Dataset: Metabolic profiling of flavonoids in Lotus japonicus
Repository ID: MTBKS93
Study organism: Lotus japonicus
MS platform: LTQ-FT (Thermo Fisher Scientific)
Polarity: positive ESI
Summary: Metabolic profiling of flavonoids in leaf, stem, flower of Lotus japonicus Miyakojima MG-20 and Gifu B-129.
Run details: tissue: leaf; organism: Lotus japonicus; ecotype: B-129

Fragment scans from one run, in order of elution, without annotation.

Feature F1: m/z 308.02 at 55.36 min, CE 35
| m/z | rel. int. |
|---|---|
| 175.01 | 12 |
| 180.02 | 5 |
| 202.08 | 39 |
| 208.15 | 10 |
| 209.08 | 13 |
| 244.04 | 100 |
| 245.07 | 34 |
| 265.85 | 72 |
| 266.86 | 15 |
| 280.03 | 98 |
| 281.13 | 15 |

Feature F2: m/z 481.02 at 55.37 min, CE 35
| m/z | rel. int. |
|---|---|
| 439.20 | 19 |
| 440.01 | 100 |
| 441.01 | 18 |
| 456.71 | 5 |
| 457.56 | 14 |

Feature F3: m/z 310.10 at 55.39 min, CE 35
| m/z | rel. int. |
|---|---|
| 176.99 | 8 |
| 197.08 | 4 |
| 201.97 | 12 |
| 204.04 | 22 |
| 208.07 | 5 |
| 209.06 | 8 |
| 210.09 | 4 |
| 211.14 | 5 |
| 244.09 | 35 |
| 245.08 | 20 |
| 246.06 | 63 |
| 247.06 | 16 |
| 266.97 | 7 |
| 267.97 | 61 |
| 268.89 | 8 |
| 281.05 | 14 |
| 282.02 | 100 |
| 283.07 | 11 |

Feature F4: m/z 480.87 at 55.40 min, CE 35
| m/z | rel. int. |
|---|---|
| 438.11 | 61 |
| 439.04 | 11 |
| 440.00 | 100 |
| 440.98 | 11 |
| 455.56 | 9 |
| 457.42 | 15 |

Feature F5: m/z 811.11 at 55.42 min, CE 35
| m/z | rel. int. |
|---|---|
| 437.92 | 6 |
| 666.06 | 10 |
| 680.07 | 44 |
| 681.10 | 8 |
| 722.60 | 12 |
| 727.61 | 4 |
| 736.59 | 100 |
| 737.52 | 20 |
| 787.83 | 10 |
| 788.53 | 11 |
| 793.41 | 6 |
| 801.64 | 4 |

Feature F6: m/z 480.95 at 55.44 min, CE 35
| m/z | rel. int. |
|---|---|
| 437.99 | 10 |
| 438.95 | 12 |
| 439.94 | 100 |
| 441.04 | 17 |
| 456.69 | 5 |
| 457.54 | 13 |

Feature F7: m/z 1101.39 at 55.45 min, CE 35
| m/z | rel. int. |
|---|---|
| 339.19 | 4 |
| 485.28 | 12 |
| 486.28 | 9 |
| 504.29 | 5 |
| 607.32 | 9 |
| 647.35 | 20 |
| 665.31 | 100 |
| 666.34 | 10 |
| 745.31 | 5 |
| 834.36 | 4 |
| 891.68 | 7 |
| 892.41 | 12 |
| 1043.38 | 38 |
| 1083.54 | 22 |
| 1084.60 | 8 |

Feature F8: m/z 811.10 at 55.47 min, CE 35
| m/z | rel. int. |
|---|---|
| 438.02 | 8 |
| 666.14 | 15 |
| 667.05 | 5 |
| 679.87 | 48 |
| 680.58 | 41 |
| 681.54 | 6 |
| 722.67 | 18 |
| 723.62 | 6 |
| 727.83 | 9 |
| 736.31 | 100 |
| 737.13 | 99 |
| 788.10 | 26 |
| 789.07 | 8 |
| 793.25 | 10 |
| 794.04 | 6 |
| 801.72 | 7 |

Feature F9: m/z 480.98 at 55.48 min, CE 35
| m/z | rel. int. |
|---|---|
| 439.23 | 21 |
| 440.00 | 100 |
| 440.99 | 18 |
| 457.49 | 17 |

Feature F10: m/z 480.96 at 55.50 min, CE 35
| m/z | rel. int. |
|---|---|
| 438.10 | 53 |
| 439.07 | 10 |
| 440.08 | 100 |
| 440.97 | 9 |
| 455.49 | 8 |
| 457.39 | 15 |

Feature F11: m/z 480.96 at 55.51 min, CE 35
| m/z | rel. int. |
|---|---|
| 437.97 | 30 |
| 439.18 | 19 |
| 440.00 | 100 |
| 440.96 | 17 |
| 455.62 | 4 |
| 457.47 | 17 |

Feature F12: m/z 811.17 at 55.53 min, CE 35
| m/z | rel. int. |
|---|---|
| 438.01 | 7 |
| 538.34 | 4 |
| 665.98 | 16 |
| 680.02 | 67 |
| 681.05 | 14 |
| 722.57 | 19 |
| 723.52 | 5 |
| 728.17 | 6 |
| 736.37 | 100 |
| 737.02 | 86 |
| 737.90 | 10 |
| 787.83 | 13 |
| 788.60 | 25 |
| 793.29 | 12 |
| 794.02 | 8 |
| 801.81 | 12 |

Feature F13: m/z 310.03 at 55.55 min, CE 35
| m/z | rel. int. |
|---|---|
| 175.12 | 4 |
| 176.99 | 8 |
| 197.02 | 4 |
| 201.98 | 13 |
| 204.04 | 23 |
| 208.11 | 7 |
| 209.22 | 10 |
| 210.11 | 6 |
| 235.07 | 5 |
| 244.03 | 33 |
| 245.05 | 16 |
| 246.07 | 67 |
| 247.17 | 18 |
| 267.02 | 7 |
| 267.99 | 61 |
| 269.09 | 9 |
| 281.21 | 15 |
| 282.00 | 100 |
| 283.02 | 13 |
| 293.15 | 4 |

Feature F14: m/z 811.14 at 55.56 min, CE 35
| m/z | rel. int. |
|---|---|
| 438.14 | 5 |
| 665.79 | 8 |
| 666.50 | 6 |
| 680.10 | 48 |
| 681.09 | 11 |
| 722.31 | 7 |
| 723.09 | 7 |
| 736.59 | 100 |
| 737.53 | 17 |
| 787.92 | 11 |
| 788.78 | 10 |
| 793.21 | 8 |
| 794.05 | 5 |

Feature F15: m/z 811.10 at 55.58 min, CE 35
| m/z | rel. int. |
|---|---|
| 438.04 | 7 |
| 666.13 | 16 |
| 680.10 | 70 |
| 681.06 | 15 |
| 722.68 | 16 |
| 727.64 | 5 |
| 736.48 | 100 |
| 737.09 | 78 |
| 738.02 | 8 |
| 787.85 | 15 |
| 788.54 | 18 |
| 793.27 | 10 |
| 794.13 | 7 |
| 802.13 | 5 |

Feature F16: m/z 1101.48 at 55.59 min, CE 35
| m/z | rel. int. |
|---|---|
| 339.16 | 5 |
| 485.33 | 12 |
| 486.27 | 10 |
| 504.31 | 4 |
| 607.29 | 9 |
| 632.35 | 5 |
| 647.32 | 23 |
| 648.33 | 5 |
| 665.27 | 100 |
| 666.35 | 16 |
| 834.37 | 4 |
| 859.34 | 4 |
| 891.52 | 5 |
| 892.40 | 12 |
| 1043.36 | 37 |
| 1083.55 | 24 |
| 1084.70 | 9 |

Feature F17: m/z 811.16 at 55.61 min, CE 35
| m/z | rel. int. |
|---|---|
| 437.93 | 7 |
| 666.13 | 8 |
| 679.82 | 21 |
| 680.61 | 27 |
| 722.37 | 5 |
| 723.04 | 7 |
| 736.58 | 100 |
| 737.51 | 18 |
| 787.80 | 8 |
| 788.54 | 9 |
| 793.20 | 5 |
| 794.05 | 4 |
| 801.88 | 6 |

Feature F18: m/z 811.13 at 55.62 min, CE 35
| m/z | rel. int. |
|---|---|
| 308.36 | 4 |
| 438.02 | 11 |
| 666.06 | 15 |
| 667.00 | 6 |
| 671.23 | 5 |
| 679.83 | 29 |
| 680.43 | 31 |
| 681.08 | 18 |
| 722.57 | 16 |
| 723.31 | 4 |
| 727.72 | 5 |
| 736.29 | 90 |
| 737.03 | 100 |
| 788.21 | 23 |
| 788.85 | 9 |
| 789.51 | 4 |
| 793.27 | 15 |
| 794.23 | 7 |

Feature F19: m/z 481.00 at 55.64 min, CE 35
| m/z | rel. int. |
|---|---|
| 439.18 | 18 |
| 440.01 | 100 |
| 441.07 | 18 |
| 456.77 | 5 |
| 457.54 | 15 |

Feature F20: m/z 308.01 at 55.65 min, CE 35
| m/z | rel. int. |
|---|---|
| 174.95 | 14 |
| 202.08 | 37 |
| 208.07 | 11 |
| 209.17 | 10 |
| 244.04 | 100 |
| 245.11 | 29 |
| 265.91 | 69 |
| 266.89 | 15 |
| 280.02 | 99 |
| 281.07 | 12 |

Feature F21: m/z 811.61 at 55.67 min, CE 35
| m/z | rel. int. |
|---|---|
| 438.05 | 7 |
| 666.09 | 10 |
| 680.12 | 45 |
| 681.17 | 10 |
| 722.32 | 6 |
| 723.14 | 5 |
| 736.62 | 100 |
| 737.55 | 19 |
| 788.13 | 20 |
| 789.14 | 5 |
| 793.62 | 8 |
| 802.01 | 11 |

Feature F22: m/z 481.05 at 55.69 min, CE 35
| m/z | rel. int. |
|---|---|
| 439.19 | 15 |
| 439.99 | 100 |
| 440.99 | 16 |
| 457.53 | 16 |

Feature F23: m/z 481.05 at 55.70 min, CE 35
| m/z | rel. int. |
|---|---|
| 438.10 | 23 |
| 439.34 | 23 |
| 440.04 | 100 |
| 440.98 | 17 |
| 457.50 | 16 |

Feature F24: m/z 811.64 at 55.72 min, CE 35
| m/z | rel. int. |
|---|---|
| 438.04 | 6 |
| 665.79 | 5 |
| 666.46 | 6 |
| 680.07 | 39 |
| 681.07 | 10 |
| 722.69 | 9 |
| 736.62 | 100 |
| 737.58 | 22 |
| 788.16 | 19 |
| 789.10 | 4 |
| 793.69 | 7 |
| 801.79 | 14 |

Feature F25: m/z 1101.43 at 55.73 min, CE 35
| m/z | rel. int. |
|---|---|
| 339.24 | 5 |
| 485.37 | 13 |
| 486.29 | 10 |
| 607.34 | 8 |
| 647.34 | 22 |
| 648.35 | 5 |
| 665.29 | 100 |
| 666.31 | 13 |
| 834.28 | 5 |
| 891.63 | 8 |
| 892.43 | 12 |
| 1043.40 | 37 |
| 1044.36 | 5 |
| 1083.56 | 25 |
| 1084.67 | 8 |

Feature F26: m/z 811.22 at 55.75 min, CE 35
| m/z | rel. int. |
|---|---|
| 665.97 | 6 |
| 666.78 | 6 |
| 680.01 | 22 |
| 680.76 | 23 |
| 722.54 | 5 |
| 723.23 | 6 |
| 736.81 | 100 |
| 787.90 | 7 |
| 788.70 | 8 |
| 793.23 | 6 |

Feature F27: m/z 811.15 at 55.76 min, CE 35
| m/z | rel. int. |
|---|---|
| 666.31 | 9 |
| 680.08 | 27 |
| 680.73 | 18 |
| 722.83 | 9 |
| 736.83 | 100 |
| 787.93 | 7 |
| 788.61 | 9 |
| 793.72 | 6 |

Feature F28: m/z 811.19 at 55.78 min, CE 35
| m/z | rel. int. |
|---|---|
| 437.93 | 10 |
| 665.80 | 6 |
| 666.53 | 7 |
| 679.83 | 34 |
| 680.59 | 28 |
| 681.54 | 5 |
| 722.61 | 19 |
| 723.55 | 6 |
| 727.71 | 6 |
| 736.27 | 76 |
| 737.08 | 100 |
| 787.89 | 13 |
| 788.56 | 13 |
| 793.21 | 7 |
| 794.13 | 4 |
| 801.78 | 12 |

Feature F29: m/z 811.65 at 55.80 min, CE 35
| m/z | rel. int. |
|---|---|
| 438.03 | 8 |
| 439.19 | 4 |
| 666.02 | 10 |
| 667.08 | 6 |
| 680.10 | 66 |
| 681.04 | 13 |
| 682.02 | 4 |
| 722.61 | 14 |
| 723.50 | 6 |
| 727.33 | 4 |
| 728.03 | 9 |
| 736.32 | 75 |
| 736.95 | 100 |
| 737.95 | 10 |
| 788.15 | 29 |
| 789.12 | 7 |
| 793.05 | 8 |
| 793.94 | 5 |
| 801.88 | 23 |

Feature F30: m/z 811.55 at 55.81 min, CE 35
| m/z | rel. int. |
|---|---|
| 308.30 | 5 |
| 437.99 | 10 |
| 666.28 | 14 |
| 679.89 | 44 |
| 680.60 | 35 |
| 722.48 | 9 |
| 723.36 | 8 |
| 727.58 | 7 |
| 728.47 | 5 |
| 736.37 | 100 |
| 737.10 | 96 |
| 787.85 | 20 |
| 788.61 | 16 |
| 793.24 | 9 |
| 794.08 | 6 |
| 801.97 | 25 |

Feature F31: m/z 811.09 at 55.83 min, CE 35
| m/z | rel. int. |
|---|---|
| 438.01 | 5 |
| 666.06 | 10 |
| 680.06 | 44 |
| 681.03 | 10 |
| 722.64 | 13 |
| 727.66 | 4 |
| 736.59 | 100 |
| 737.57 | 20 |
| 788.14 | 18 |
| 789.11 | 5 |
| 793.59 | 7 |
| 801.75 | 6 |

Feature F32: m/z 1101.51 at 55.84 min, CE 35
| m/z | rel. int. |
|---|---|
| 339.24 | 5 |
| 485.33 | 12 |
| 486.27 | 9 |
| 607.31 | 10 |
| 647.35 | 22 |
| 648.38 | 6 |
| 665.28 | 100 |
| 666.29 | 20 |
| 745.31 | 4 |
| 834.27 | 5 |
| 859.39 | 4 |
| 891.51 | 6 |
| 892.38 | 13 |
| 1043.41 | 36 |
| 1044.46 | 5 |
| 1083.54 | 25 |
| 1084.56 | 8 |

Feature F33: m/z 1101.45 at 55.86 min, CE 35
| m/z | rel. int. |
|---|---|
| 485.30 | 12 |
| 486.30 | 10 |
| 607.45 | 10 |
| 608.46 | 5 |
| 647.35 | 20 |
| 648.41 | 8 |
| 665.25 | 100 |
| 666.39 | 29 |
| 841.21 | 5 |
| 859.33 | 5 |
| 891.40 | 7 |
| 892.37 | 12 |
| 1043.35 | 36 |
| 1044.33 | 12 |
| 1083.51 | 23 |
| 1084.57 | 10 |

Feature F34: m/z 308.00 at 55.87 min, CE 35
| m/z | rel. int. |
|---|---|
| 175.08 | 11 |
| 201.93 | 30 |
| 208.06 | 9 |
| 209.14 | 10 |
| 244.07 | 81 |
| 245.15 | 24 |
| 265.94 | 75 |
| 266.91 | 13 |
| 280.01 | 100 |
| 281.10 | 14 |

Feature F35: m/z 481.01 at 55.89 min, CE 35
| m/z | rel. int. |
|---|---|
| 438.95 | 12 |
| 439.96 | 100 |
| 440.92 | 19 |
| 456.70 | 5 |
| 457.59 | 15 |

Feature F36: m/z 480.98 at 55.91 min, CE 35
| m/z | rel. int. |
|---|---|
| 438.09 | 21 |
| 439.08 | 13 |
| 440.02 | 100 |
| 440.97 | 15 |
| 457.48 | 17 |

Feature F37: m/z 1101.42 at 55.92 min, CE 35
| m/z | rel. int. |
|---|---|
| 339.25 | 5 |
| 485.34 | 14 |
| 486.26 | 9 |
| 607.27 | 10 |
| 632.46 | 5 |
| 647.32 | 23 |
| 648.31 | 5 |
| 665.34 | 100 |
| 666.26 | 16 |
| 834.39 | 6 |
| 859.43 | 4 |
| 891.42 | 4 |
| 892.41 | 17 |
| 1043.38 | 37 |
| 1044.41 | 5 |
| 1083.52 | 26 |
| 1084.56 | 8 |

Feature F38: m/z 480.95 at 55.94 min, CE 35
| m/z | rel. int. |
|---|---|
| 437.98 | 43 |
| 438.97 | 12 |
| 439.98 | 100 |
| 440.98 | 16 |
| 455.63 | 7 |
| 456.84 | 5 |
| 457.64 | 13 |

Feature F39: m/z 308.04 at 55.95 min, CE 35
| m/z | rel. int. |
|---|---|
| 174.98 | 9 |
| 180.13 | 4 |
| 201.97 | 35 |
| 208.10 | 8 |
| 209.03 | 13 |
| 244.09 | 99 |
| 245.16 | 29 |
| 265.96 | 66 |
| 266.99 | 17 |
| 279.97 | 100 |
| 281.01 | 17 |

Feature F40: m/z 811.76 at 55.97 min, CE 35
| m/z | rel. int. |
|---|---|
| 438.04 | 8 |
| 665.98 | 8 |
| 680.05 | 43 |
| 681.09 | 7 |
| 722.33 | 5 |
| 723.12 | 8 |
| 727.66 | 4 |
| 736.60 | 100 |
| 737.55 | 25 |
| 788.05 | 15 |
| 789.04 | 5 |
| 793.04 | 5 |
| 801.88 | 17 |
